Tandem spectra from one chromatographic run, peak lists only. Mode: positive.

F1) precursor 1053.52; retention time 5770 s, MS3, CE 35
613.185 : 71; 701.646 : 73; 702.610 : 17; 726.373 : 91; 729.545 : 48; 730.776 : 70; 744.427 : 54; 780.578 : 100; 794.022 : 32; 824.858 : 21; 861.979 : 23; 916.691 : 25; 972.757 : 45; 989.849 : 57; 1007.679 : 48; 1035.574 : 61

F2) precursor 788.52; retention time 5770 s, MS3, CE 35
348.362 : 2; 381.315 : 4; 391.171 : 5; 407.421 : 4; 463.727 : 4; 475.313 : 3; 479.355 : 99; 574.448 : 4; 611.513 : 2; 627.441 : 7; 655.189 : 16; 655.959 : 4; 672.468 : 9; 690.511 : 34; 698.499 : 2; 700.491 : 25; 716.590 : 100; 744.665 : 16; 770.448 : 7

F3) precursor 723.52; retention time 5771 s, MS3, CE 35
249.189 : 4; 479.291 : 100; 610.408 : 58; 704.002 : 2; 705.349 : 8; 706.656 : 7

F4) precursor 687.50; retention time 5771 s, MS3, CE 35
227.016 : 16; 327.489 : 17; 329.518 : 21; 341.990 : 14; 395.516 : 15; 396.542 : 14; 397.294 : 16; 424.162 : 14; 425.288 : 22; 441.303 : 29; 442.238 : 100; 443.222 : 86; 455.362 : 16; 457.278 : 21; 460.343 : 17; 510.215 : 29; 537.367 : 25; 538.393 : 41; 556.419 : 75; 570.481 : 18; 574.495 : 18; 669.533 : 53

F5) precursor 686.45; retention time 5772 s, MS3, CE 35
226.927 : 19; 328.321 : 27; 342.105 : 19; 342.904 : 20; 395.187 : 37; 396.245 : 21; 423.205 : 48; 424.078 : 47; 437.496 : 14; 441.601 : 58; 442.437 : 79; 455.152 : 32; 456.210 : 18; 459.371 : 23; 460.383 : 17; 508.451 : 16; 509.124 : 28; 527.401 : 21; 537.296 : 23; 554.451 : 54; 555.429 : 100; 668.553 : 70

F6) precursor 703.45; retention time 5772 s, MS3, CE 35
200.660 : 9; 229.002 : 8; 245.096 : 24; 315.178 : 12; 328.020 : 12; 342.052 : 15; 344.342 : 26; 360.114 : 18; 413.077 : 25; 414.082 : 13; 441.126 : 45; 459.176 : 100; 473.305 : 37; 479.200 : 8; 496.436 : 20; 509.248 : 9; 526.129 : 38; 527.150 : 11; 544.259 : 18; 554.029 : 18; 572.322 : 65; 685.389 : 49

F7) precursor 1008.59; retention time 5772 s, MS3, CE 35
325.109 : 18; 455.371 : 24; 554.357 : 14; 567.735 : 21; 649.261 : 40; 685.619 : 49; 728.439 : 16; 752.397 : 15; 764.631 : 40; 781.002 : 15; 782.601 : 19; 796.190 : 17; 797.834 : 18; 809.299 : 14; 850.623 : 17; 867.217 : 48; 877.396 : 100; 895.612 : 36; 915.616 : 20; 921.678 : 23; 989.576 : 14; 990.548 : 99

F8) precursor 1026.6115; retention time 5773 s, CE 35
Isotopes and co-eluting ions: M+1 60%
459.235 : 8; 473.252 : 7; 544.124 : 4; 550.349 : 4; 554.239 : 6; 568.298 : 7; 572.298 : 10; 586.303 : 9; 667.502 : 9; 685.373 : 23; 687.475 : 10; 688.462 : 13; 703.493 : 100; 782.348 : 9; 796.416 : 5; 798.407 : 8; 867.446 : 9; 895.322 : 26; 912.807 : 7; 913.567 : 12; 1007.598 : 19; 1008.535 : 61

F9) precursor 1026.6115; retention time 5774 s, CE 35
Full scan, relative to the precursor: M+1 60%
459.210 : 14; 460.352 : 7; 473.203 : 11; 568.291 : 9; 572.403 : 10; 573.454 : 6; 586.203 : 8; 587.248 : 7; 668.248 : 9; 685.502 : 13; 686.375 : 19; 689.574 : 7; 703.410 : 100; 704.405 : 90; 868.419 : 13; 878.484 : 10; 895.409 : 16; 896.448 : 28; 913.486 : 16; 914.532 : 22; 1008.485 : 30; 1009.638 : 82

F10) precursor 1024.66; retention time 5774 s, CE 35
397.301 : 5; 443.244 : 9; 509.852 : 5; 546.390 : 6; 556.452 : 9; 651.433 : 8; 669.279 : 18; 679.657 : 7; 687.524 : 69; 762.555 : 8; 778.600 : 5; 780.295 : 10; 790.848 : 5; 865.851 : 6; 875.433 : 13; 876.085 : 5; 891.802 : 5; 893.173 : 11; 911.354 : 8; 921.613 : 5; 979.983 : 8; 1006.666 : 100

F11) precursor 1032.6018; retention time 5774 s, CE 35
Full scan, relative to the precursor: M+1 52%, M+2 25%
479.327 : 10; 610.498 : 6; 645.602 : 2; 716.473 : 11; 723.563 : 50; 724.510 : 2; 788.445 : 100; 790.737 : 2; 889.865 : 3; 901.679 : 3; 903.907 : 2; 919.564 : 33; 934.644 : 7; 944.812 : 2; 960.749 : 17; 988.497 : 4; 1004.696 : 16; 1014.221 : 5; 1014.895 : 11; 1015.655 : 3

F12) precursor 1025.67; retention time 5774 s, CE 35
452.341 : 7; 470.019 : 6; 529.787 : 7; 538.499 : 7; 539.475 : 8; 582.741 : 6; 607.430 : 5; 652.574 : 12; 668.129 : 4; 687.645 : 71; 688.568 : 69; 763.320 : 6; 812.731 : 4; 848.297 : 7; 875.728 : 19; 882.565 : 5; 912.256 : 10; 980.711 : 8; 989.560 : 7; 997.624 : 4; 1002.324 : 8; 1007.615 : 100

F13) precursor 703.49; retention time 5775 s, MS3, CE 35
229.286 : 5; 282.329 : 4; 299.122 : 4; 314.168 : 4; 327.955 : 11; 345.856 : 9; 359.982 : 16; 413.383 : 3; 426.839 : 4; 441.276 : 17; 459.306 : 100; 473.390 : 12; 479.743 : 7; 485.385 : 11; 496.364 : 13; 509.451 : 4; 525.961 : 29; 544.236 : 46; 554.451 : 18; 572.259 : 88; 598.379 : 5; 685.321 : 46

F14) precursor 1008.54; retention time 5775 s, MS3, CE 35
441.131 : 11; 550.259 : 28; 554.220 : 9; 572.390 : 13; 601.153 : 12; 606.599 : 10; 649.454 : 15; 667.378 : 32; 670.487 : 15; 685.521 : 100; 759.264 : 12; 780.921 : 13; 848.824 : 20; 849.448 : 36; 876.601 : 22; 877.590 : 23; 892.381 : 17; 895.413 : 71; 921.583 : 23; 980.779 : 14; 989.616 : 30; 990.610 : 42

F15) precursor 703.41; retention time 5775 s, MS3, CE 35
201.056 : 4; 245.110 : 15; 328.248 : 4; 344.307 : 13; 360.030 : 21; 365.117 : 4; 413.267 : 7; 441.138 : 11; 459.155 : 100; 473.132 : 12; 496.426 : 10; 526.194 : 27; 527.168 : 9; 544.329 : 12; 554.225 : 36; 568.250 : 7; 572.471 : 71; 586.518 : 8; 590.522 : 17; 639.587 : 5; 657.635 : 8; 685.423 : 30

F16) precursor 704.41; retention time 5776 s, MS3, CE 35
217.259 : 8; 229.172 : 10; 244.916 : 13; 313.972 : 10; 344.303 : 16; 345.080 : 10; 346.574 : 11; 412.867 : 16; 414.323 : 10; 441.081 : 35; 442.037 : 11; 459.334 : 100; 460.289 : 25; 473.464 : 13; 525.932 : 23; 527.111 : 10; 544.263 : 7; 545.377 : 8; 555.384 : 19; 572.368 : 56; 573.233 : 41; 686.448 : 11

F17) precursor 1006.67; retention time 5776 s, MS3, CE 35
379.374 : 11; 422.152 : 15; 425.459 : 15; 491.962 : 12; 538.456 : 11; 601.494 : 9; 616.260 : 15; 647.532 : 7; 651.686 : 14; 669.400 : 69; 736.354 : 13; 760.106 : 8; 762.178 : 20; 794.539 : 8; 847.795 : 16; 875.907 : 29; 893.651 : 9; 907.823 : 9; 942.334 : 11; 962.727 : 8; 988.545 : 100; 989.176 : 10

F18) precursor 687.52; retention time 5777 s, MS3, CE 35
199.191 : 5; 227.224 : 10; 328.171 : 13; 330.175 : 35; 342.240 : 9; 358.351 : 7; 379.466 : 9; 397.273 : 33; 407.059 : 25; 415.301 : 5; 424.971 : 24; 425.616 : 17; 443.320 : 95; 461.180 : 39; 483.593 : 7; 528.547 : 17; 538.235 : 31; 551.501 : 5; 556.253 : 80; 574.402 : 18; 651.054 : 11; 669.470 : 100

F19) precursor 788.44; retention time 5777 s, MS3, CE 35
407.392 : 43; 435.564 : 13; 475.474 : 21; 479.264 : 92; 627.787 : 12; 645.576 : 10; 659.770 : 7; 671.607 : 30; 672.865 : 10; 690.726 : 33; 716.509 : 100; 738.128 : 24; 744.507 : 22; 770.657 : 6

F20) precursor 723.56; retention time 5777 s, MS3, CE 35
390.409 : 8; 398.287 : 6; 407.327 : 9; 479.239 : 100; 507.479 : 3; 592.351 : 9; 610.462 : 97; 611.243 : 8; 624.716 : 4; 688.740 : 3

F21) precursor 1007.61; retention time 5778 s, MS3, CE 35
451.680 : 5; 517.497 : 13; 538.527 : 11; 549.436 : 7; 557.280 : 13; 567.501 : 21; 634.762 : 5; 648.847 : 26; 670.419 : 47; 745.600 : 6; 762.640 : 6; 763.375 : 32; 847.648 : 10; 858.624 : 6; 866.688 : 5; 876.594 : 7; 894.843 : 8; 895.654 : 6; 963.447 : 18; 979.718 : 19; 989.596 : 100; 990.407 : 22

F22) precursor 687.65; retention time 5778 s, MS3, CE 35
328.382 : 22; 342.354 : 11; 407.005 : 12; 426.204 : 30; 443.314 : 100; 455.052 : 22; 521.090 : 8; 556.319 : 73; 636.038 : 32; 669.098 : 53

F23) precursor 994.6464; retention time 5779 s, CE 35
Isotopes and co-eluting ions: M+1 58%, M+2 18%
328.191 : 2; 423.222 : 4; 441.218 : 12; 508.130 : 4; 536.268 : 7; 554.341 : 16; 617.447 : 4; 635.342 : 4; 649.434 : 3; 653.432 : 9; 667.429 : 12; 685.505 : 100; 750.275 : 6; 766.490 : 6; 768.305 : 3; 835.433 : 13; 845.507 : 4; 863.435 : 19; 881.612 : 16; 958.552 : 2; 966.569 : 5; 976.639 : 50

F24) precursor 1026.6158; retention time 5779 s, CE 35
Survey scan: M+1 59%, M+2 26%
412.723 : 4; 455.146 : 4; 459.270 : 8; 473.234 : 3; 568.382 : 5; 572.247 : 6; 586.054 : 4; 667.209 : 7; 685.466 : 22; 688.544 : 3; 703.434 : 100; 764.554 : 3; 782.313 : 5; 798.285 : 5; 867.454 : 11; 877.468 : 6; 895.387 : 14; 911.872 : 6; 913.364 : 11; 990.706 : 4; 1007.843 : 9; 1008.622 : 44

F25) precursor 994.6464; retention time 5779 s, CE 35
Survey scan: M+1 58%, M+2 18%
423.110 : 4; 441.236 : 11; 508.290 : 4; 536.213 : 9; 554.322 : 14; 555.387 : 4; 635.357 : 5; 653.311 : 11; 667.495 : 12; 685.415 : 100; 686.477 : 24; 732.234 : 3; 750.419 : 5; 766.485 : 5; 835.435 : 10; 836.562 : 3; 863.436 : 20; 864.524 : 7; 881.368 : 16; 882.412 : 6; 976.536 : 48; 977.658 : 21

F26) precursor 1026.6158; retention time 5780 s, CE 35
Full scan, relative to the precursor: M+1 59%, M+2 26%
344.346 : 11; 455.278 : 11; 459.484 : 15; 551.297 : 16; 569.178 : 9; 572.489 : 10; 586.829 : 6; 650.130 : 7; 665.191 : 12; 685.147 : 28; 686.288 : 26; 703.431 : 100; 704.545 : 65; 733.273 : 14; 769.743 : 10; 800.623 : 6; 878.519 : 6; 896.626 : 14; 913.872 : 14; 964.594 : 7; 998.529 : 8; 1009.711 : 63

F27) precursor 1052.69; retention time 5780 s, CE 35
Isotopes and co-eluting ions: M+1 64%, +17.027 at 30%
483.480 : 22; 518.214 : 52; 616.682 : 100; 673.166 : 17; 687.400 : 14; 693.499 : 32; 714.685 : 29; 727.628 : 18; 807.618 : 14; 822.611 : 25; 988.909 : 52; 1008.768 : 15; 1034.853 : 94

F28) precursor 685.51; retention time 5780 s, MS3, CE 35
226.982 : 4; 229.122 : 5; 296.163 : 5; 297.001 : 5; 328.118 : 7; 342.077 : 14; 360.345 : 6; 395.126 : 16; 423.159 : 34; 441.381 : 100; 455.135 : 15; 459.218 : 16; 491.420 : 4; 508.272 : 18; 509.297 : 7; 526.326 : 19; 536.463 : 14; 552.486 : 4; 554.314 : 48; 572.320 : 5; 649.450 : 6; 667.420 : 21

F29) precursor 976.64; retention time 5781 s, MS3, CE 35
395.182 : 10; 405.131 : 12; 423.152 : 11; 518.242 : 27; 536.364 : 10; 568.198 : 6; 617.260 : 18; 635.477 : 12; 667.482 : 100; 704.502 : 5; 732.339 : 10; 748.495 : 26; 790.597 : 6; 817.481 : 16; 835.285 : 6; 845.376 : 36; 860.720 : 6; 863.522 : 23; 891.504 : 7; 948.595 : 8; 958.224 : 23; 958.830 : 38

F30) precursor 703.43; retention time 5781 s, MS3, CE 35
217.026 : 5; 228.945 : 8; 245.177 : 21; 299.350 : 4; 328.128 : 9; 344.147 : 15; 360.159 : 9; 413.253 : 19; 441.229 : 12; 455.384 : 4; 459.326 : 100; 473.122 : 13; 509.415 : 4; 526.305 : 9; 527.061 : 6; 554.154 : 7; 572.300 : 27; 590.148 : 5; 640.385 : 12; 657.318 : 4; 667.148 : 9; 685.487 : 13

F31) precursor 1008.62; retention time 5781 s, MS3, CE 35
342.553 : 26; 419.229 : 13; 441.564 : 11; 472.911 : 22; 521.660 : 12; 550.134 : 15; 552.461 : 17; 649.447 : 70; 667.302 : 13; 681.618 : 13; 685.376 : 100; 685.980 : 24; 764.403 : 90; 778.613 : 11; 796.288 : 18; 877.414 : 44; 878.234 : 12; 895.718 : 20; 909.579 : 64; 910.596 : 23; 989.893 : 42; 990.660 : 71

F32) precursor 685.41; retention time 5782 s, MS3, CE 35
227.192 : 10; 281.162 : 5; 296.154 : 6; 326.201 : 5; 328.230 : 14; 342.114 : 14; 360.256 : 12; 395.134 : 30; 413.223 : 9; 423.279 : 30; 441.348 : 100; 455.267 : 22; 459.413 : 14; 508.106 : 37; 509.213 : 13; 526.375 : 16; 536.292 : 33; 554.352 : 65; 568.356 : 5; 572.419 : 11; 649.517 : 7; 667.485 : 38

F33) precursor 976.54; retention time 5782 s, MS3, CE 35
325.917 : 14; 395.453 : 7; 441.324 : 6; 508.710 : 8; 518.200 : 7; 536.399 : 17; 552.212 : 25; 554.413 : 9; 568.516 : 10; 617.085 : 55; 634.224 : 16; 635.339 : 19; 648.930 : 33; 667.385 : 100; 714.603 : 16; 732.406 : 15; 748.536 : 8; 817.525 : 28; 845.472 : 9; 846.673 : 9; 863.524 : 24; 948.783 : 14

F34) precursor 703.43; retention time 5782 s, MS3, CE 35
245.031 : 11; 297.260 : 6; 328.389 : 5; 341.809 : 6; 342.474 : 6; 356.067 : 5; 360.396 : 5; 413.302 : 52; 427.299 : 6; 441.222 : 11; 447.215 : 26; 451.346 : 9; 459.327 : 100; 463.557 : 3; 473.192 : 26; 526.146 : 6; 544.308 : 17; 554.453 : 33; 572.352 : 81; 657.384 : 8; 667.059 : 7; 685.503 : 32

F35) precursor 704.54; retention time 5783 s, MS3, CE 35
297.140 : 8; 328.253 : 17; 344.248 : 16; 345.106 : 12; 361.355 : 15; 394.342 : 7; 414.231 : 5; 441.128 : 20; 442.119 : 22; 459.741 : 70; 460.501 : 64; 474.123 : 11; 497.560 : 13; 526.753 : 19; 527.383 : 11; 545.200 : 10; 555.204 : 63; 572.519 : 24; 573.279 : 100; 591.062 : 14; 651.411 : 6; 686.557 : 34

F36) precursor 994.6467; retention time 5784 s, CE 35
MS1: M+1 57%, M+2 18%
395.149 : 3; 423.225 : 6; 441.229 : 12; 508.229 : 3; 536.200 : 7; 554.305 : 17; 617.287 : 3; 635.378 : 5; 653.329 : 11; 667.475 : 13; 671.567 : 8; 685.530 : 100; 732.460 : 3; 750.351 : 6; 766.433 : 8; 768.394 : 4; 835.590 : 8; 845.434 : 4; 863.428 : 19; 881.506 : 19; 966.557 : 4; 976.550 : 53

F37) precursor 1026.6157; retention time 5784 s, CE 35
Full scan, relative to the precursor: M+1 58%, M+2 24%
459.315 : 9; 473.122 : 5; 554.170 : 5; 568.206 : 6; 572.307 : 10; 586.336 : 8; 667.425 : 8; 685.315 : 19; 686.284 : 5; 703.423 : 100; 704.499 : 27; 798.553 : 6; 867.370 : 10; 868.400 : 6; 877.433 : 5; 895.480 : 15; 896.544 : 10; 912.974 : 5; 913.606 : 9; 914.576 : 7; 1008.565 : 42; 1009.527 : 28

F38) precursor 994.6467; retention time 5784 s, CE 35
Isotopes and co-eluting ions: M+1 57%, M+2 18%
395.029 : 5; 441.416 : 8; 536.241 : 9; 554.259 : 16; 653.391 : 9; 654.351 : 6; 667.491 : 15; 668.453 : 5; 671.575 : 7; 685.446 : 100; 686.396 : 38; 766.589 : 5; 835.370 : 11; 836.508 : 7; 846.393 : 5; 863.346 : 15; 864.548 : 7; 881.550 : 10; 882.475 : 10; 966.713 : 5; 976.566 : 39; 977.638 : 27

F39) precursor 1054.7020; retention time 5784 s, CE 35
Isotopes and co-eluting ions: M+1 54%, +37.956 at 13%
445.109 : 34; 454.332 : 45; 555.363 : 21; 579.321 : 20; 596.191 : 41; 605.508 : 33; 614.400 : 25; 667.390 : 18; 683.109 : 20; 684.114 : 21; 687.535 : 33; 693.579 : 20; 709.524 : 42; 729.440 : 27; 826.230 : 55; 848.885 : 20; 905.674 : 29; 907.906 : 51; 995.229 : 23; 1018.557 : 29; 1036.367 : 100; 1037.040 : 68

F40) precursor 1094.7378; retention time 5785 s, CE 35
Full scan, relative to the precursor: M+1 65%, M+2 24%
356.171 : 16; 441.237 : 26; 451.337 : 17; 469.264 : 38; 554.462 : 12; 564.351 : 16; 572.497 : 15; 582.268 : 82; 663.466 : 20; 667.557 : 21; 681.424 : 72; 739.430 : 38; 778.343 : 28; 849.854 : 12; 891.566 : 15; 909.589 : 31; 1022.756 : 11; 1029.784 : 20; 1030.833 : 27; 1058.649 : 15; 1076.187 : 17; 1076.818 : 100

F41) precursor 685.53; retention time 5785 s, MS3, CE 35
198.946 : 10; 228.720 : 4; 295.424 : 6; 328.291 : 10; 342.200 : 19; 395.267 : 52; 423.069 : 36; 423.823 : 15; 437.449 : 9; 441.279 : 100; 453.038 : 5; 455.275 : 46; 459.490 : 17; 508.171 : 10; 509.375 : 14; 526.366 : 11; 536.179 : 52; 554.288 : 54; 568.257 : 20; 639.405 : 5; 649.335 : 16; 667.443 : 48

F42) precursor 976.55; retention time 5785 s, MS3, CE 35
518.322 : 17; 536.166 : 13; 540.608 : 26; 606.707 : 9; 617.409 : 31; 618.575 : 10; 621.466 : 26; 634.212 : 11; 635.460 : 28; 667.496 : 100; 732.477 : 52; 747.361 : 13; 748.564 : 20; 817.450 : 69; 845.578 : 52; 860.819 : 14; 861.524 : 14; 863.585 : 32; 871.472 : 10; 889.629 : 14; 948.568 : 24; 958.563 : 70

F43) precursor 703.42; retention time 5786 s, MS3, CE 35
200.882 : 7; 217.023 : 15; 245.052 : 9; 314.290 : 10; 344.262 : 21; 360.262 : 18; 396.045 : 13; 411.412 : 7; 414.092 : 17; 441.148 : 38; 459.318 : 92; 473.224 : 43; 485.618 : 8; 496.539 : 9; 509.136 : 11; 526.192 : 27; 554.231 : 33; 564.097 : 7; 568.462 : 12; 572.371 : 100; 657.478 : 21; 685.487 : 40

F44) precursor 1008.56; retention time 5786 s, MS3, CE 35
272.299 : 30; 342.289 : 22; 438.511 : 27; 549.881 : 12; 649.205 : 100; 667.410 : 24; 686.508 : 13; 763.260 : 34; 764.329 : 22; 782.363 : 8; 796.323 : 19; 832.694 : 49; 850.032 : 39; 877.403 : 17; 893.717 : 42; 895.394 : 81; 909.670 : 64; 980.499 : 44; 990.630 : 37

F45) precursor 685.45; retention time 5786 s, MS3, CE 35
185.654 : 10; 227.291 : 6; 324.421 : 6; 328.060 : 14; 339.917 : 15; 342.137 : 15; 360.035 : 27; 395.397 : 29; 423.001 : 41; 423.697 : 9; 441.281 : 100; 455.551 : 7; 459.229 : 33; 508.088 : 17; 509.528 : 6; 526.250 : 17; 536.241 : 31; 554.382 : 33; 572.417 : 15; 639.135 : 7; 649.532 : 14; 667.525 : 48

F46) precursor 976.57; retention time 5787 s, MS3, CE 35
405.115 : 9; 423.257 : 8; 518.358 : 18; 536.115 : 7; 617.368 : 34; 621.560 : 8; 635.310 : 21; 649.420 : 8; 653.452 : 7; 666.978 : 16; 667.610 : 100; 732.234 : 25; 748.493 : 27; 750.410 : 10; 817.439 : 52; 835.472 : 10; 845.456 : 49; 863.514 : 17; 889.448 : 13; 930.507 : 7; 948.586 : 12; 958.641 : 51

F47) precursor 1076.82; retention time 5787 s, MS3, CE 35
379.409 : 56; 414.500 : 14; 437.314 : 17; 451.009 : 28; 469.133 : 32; 495.395 : 10; 508.177 : 11; 554.358 : 16; 564.385 : 100; 621.563 : 15; 663.448 : 41; 667.448 : 34; 681.580 : 39; 721.255 : 59; 721.920 : 51; 750.546 : 10; 832.688 : 10; 850.885 : 13; 874.749 : 17; 892.416 : 14; 1004.777 : 14; 1058.726 : 75

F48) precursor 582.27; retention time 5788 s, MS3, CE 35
245.108 : 3; 338.289 : 4; 356.198 : 17; 451.021 : 2; 469.197 : 100; 564.664 : 3

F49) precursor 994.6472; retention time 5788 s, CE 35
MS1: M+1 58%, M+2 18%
395.161 : 3; 423.227 : 5; 441.234 : 11; 455.272 : 3; 459.396 : 3; 508.290 : 3; 536.341 : 7; 554.238 : 17; 635.312 : 5; 653.449 : 12; 667.444 : 11; 671.510 : 14; 685.459 : 100; 750.436 : 6; 766.597 : 8; 768.281 : 3; 835.458 : 15; 863.441 : 19; 881.490 : 17; 958.604 : 4; 966.694 : 4; 976.557 : 54

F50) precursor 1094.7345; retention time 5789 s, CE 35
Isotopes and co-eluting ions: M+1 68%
356.098 : 15; 414.303 : 6; 441.354 : 20; 451.249 : 9; 469.250 : 29; 536.179 : 6; 554.315 : 11; 564.297 : 16; 572.409 : 6; 582.366 : 56; 663.502 : 12; 667.484 : 16; 681.376 : 59; 685.487 : 7; 739.521 : 26; 750.279 : 8; 778.512 : 20; 891.464 : 10; 909.507 : 31; 1022.697 : 11; 1030.707 : 10; 1076.783 : 100

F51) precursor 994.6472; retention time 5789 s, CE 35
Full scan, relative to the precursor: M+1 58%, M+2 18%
423.178 : 4; 441.253 : 11; 536.323 : 7; 554.321 : 16; 635.391 : 4; 653.336 : 9; 667.433 : 11; 668.462 : 4; 671.433 : 11; 685.449 : 100; 686.430 : 16; 750.367 : 5; 766.438 : 5; 835.421 : 10; 845.451 : 5; 863.536 : 15; 864.482 : 5; 881.558 : 15; 882.525 : 5; 958.646 : 3; 976.499 : 47; 977.677 : 14

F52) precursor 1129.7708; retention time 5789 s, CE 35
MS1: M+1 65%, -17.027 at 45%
349.378 : 13; 469.346 : 21; 543.175 : 15; 695.661 : 56; 808.573 : 36; 873.402 : 25; 884.336 : 49; 885.568 : 41; 923.145 : 39; 937.644 : 18; 998.410 : 24; 1015.781 : 54; 1028.903 : 25; 1029.698 : 25; 1058.657 : 29; 1071.308 : 84; 1084.282 : 53; 1093.884 : 17; 1111.959 : 100

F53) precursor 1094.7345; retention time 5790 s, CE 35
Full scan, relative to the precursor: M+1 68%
356.223 : 18; 441.296 : 41; 469.152 : 44; 470.220 : 13; 536.244 : 13; 554.300 : 14; 564.255 : 21; 582.281 : 77; 583.337 : 26; 663.360 : 23; 667.437 : 22; 681.391 : 71; 682.475 : 35; 685.495 : 12; 739.466 : 32; 778.414 : 24; 891.459 : 15; 909.530 : 43; 910.586 : 21; 1022.620 : 14; 1076.721 : 100; 1077.715 : 81

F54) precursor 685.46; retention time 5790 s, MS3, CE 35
227.134 : 5; 229.155 : 5; 296.116 : 5; 326.125 : 7; 328.260 : 9; 342.135 : 10; 360.290 : 5; 395.197 : 29; 396.206 : 8; 423.281 : 18; 441.345 : 100; 455.330 : 18; 459.329 : 10; 508.179 : 22; 509.269 : 11; 526.350 : 17; 536.234 : 24; 554.415 : 53; 568.403 : 11; 622.506 : 6; 639.427 : 8; 667.412 : 49

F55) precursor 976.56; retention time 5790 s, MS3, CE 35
377.261 : 9; 405.395 : 9; 441.313 : 7; 536.390 : 6; 572.395 : 7; 617.074 : 11; 617.699 : 11; 621.552 : 8; 634.913 : 16; 651.582 : 6; 653.456 : 28; 667.408 : 100; 732.446 : 34; 747.292 : 7; 748.621 : 10; 765.457 : 6; 817.529 : 23; 845.459 : 53; 863.580 : 53; 912.335 : 10; 930.665 : 8; 958.696 : 69

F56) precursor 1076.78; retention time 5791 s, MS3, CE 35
324.359 : 12; 356.241 : 13; 441.416 : 67; 451.234 : 29; 469.205 : 18; 554.151 : 28; 564.346 : 49; 607.810 : 17; 645.609 : 14; 649.368 : 34; 663.379 : 35; 667.388 : 42; 721.577 : 84; 739.714 : 25; 746.480 : 16; 750.526 : 19; 778.586 : 23; 832.525 : 27; 873.938 : 16; 1004.633 : 20; 1040.643 : 12; 1058.754 : 100

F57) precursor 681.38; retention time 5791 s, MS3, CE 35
226.969 : 5; 338.055 : 4; 433.352 : 2; 451.210 : 4; 469.258 : 22; 550.316 : 7; 564.386 : 3; 582.352 : 100; 663.437 : 3

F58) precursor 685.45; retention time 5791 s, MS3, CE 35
227.010 : 8; 229.025 : 10; 281.193 : 8; 328.119 : 12; 342.111 : 18; 360.194 : 11; 395.130 : 30; 413.330 : 6; 423.088 : 37; 437.153 : 7; 441.345 : 100; 455.312 : 27; 459.326 : 20; 508.156 : 18; 509.327 : 12; 526.343 : 9; 536.294 : 34; 554.359 : 67; 568.425 : 9; 572.343 : 8; 649.393 : 7; 667.471 : 29

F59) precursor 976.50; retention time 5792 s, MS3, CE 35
423.475 : 6; 441.434 : 11; 518.186 : 19; 554.407 : 11; 589.511 : 5; 617.413 : 35; 622.469 : 8; 653.499 : 10; 667.474 : 100; 704.146 : 5; 732.416 : 22; 747.435 : 8; 748.688 : 18; 817.444 : 33; 834.995 : 6; 845.538 : 35; 861.772 : 11; 863.501 : 48; 874.788 : 6; 948.625 : 13; 958.287 : 19; 958.954 : 20

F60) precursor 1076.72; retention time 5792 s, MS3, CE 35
306.971 : 9; 337.982 : 9; 379.513 : 19; 395.319 : 19; 433.496 : 12; 441.223 : 16; 450.973 : 21; 485.672 : 13; 505.508 : 8; 513.509 : 9; 536.002 : 10; 564.296 : 47; 582.341 : 27; 645.606 : 9; 663.343 : 70; 681.147 : 9; 705.577 : 10; 721.531 : 47; 739.891 : 9; 862.702 : 9; 1040.594 : 13; 1058.700 : 100

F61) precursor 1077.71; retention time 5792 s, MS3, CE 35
335.506 : 23; 379.336 : 34; 441.277 : 14; 451.267 : 17; 554.494 : 15; 555.255 : 13; 564.347 : 30; 565.249 : 12; 631.378 : 16; 663.260 : 11; 664.364 : 47; 692.468 : 15; 721.537 : 27; 722.557 : 11; 758.117 : 13; 760.746 : 11; 892.513 : 17; 893.672 : 16; 978.302 : 14; 1005.716 : 15; 1040.816 : 15; 1059.742 : 100

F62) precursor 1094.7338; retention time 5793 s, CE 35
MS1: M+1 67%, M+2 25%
356.042 : 15; 414.384 : 6; 441.336 : 24; 451.205 : 9; 469.162 : 36; 536.341 : 8; 554.406 : 12; 564.325 : 11; 572.315 : 6; 582.349 : 54; 649.377 : 8; 663.373 : 17; 667.539 : 8; 681.342 : 59; 685.541 : 9; 739.421 : 21; 750.408 : 8; 778.489 : 16; 891.522 : 14; 909.542 : 29; 1022.703 : 11; 1076.748 : 100

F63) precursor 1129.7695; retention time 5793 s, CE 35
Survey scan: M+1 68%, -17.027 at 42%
405.672 : 43; 496.421 : 100; 531.462 : 81; 571.360 : 71; 573.299 : 41; 655.994 : 27; 704.835 : 28; 715.424 : 26; 771.088 : 53; 788.775 : 66; 909.793 : 79; 987.683 : 73; 988.733 : 52; 1063.559 : 54; 1065.568 : 71; 1093.973 : 43; 1101.799 : 28; 1110.831 : 60; 1111.867 : 30; 1112.818 : 83; 1114.181 : 39

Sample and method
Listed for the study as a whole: food metagenome, blank sample
Mass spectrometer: LTQ-FT (Thermo Fisher Scientific)
Sample: food: Natto; organism: food metagenome
Data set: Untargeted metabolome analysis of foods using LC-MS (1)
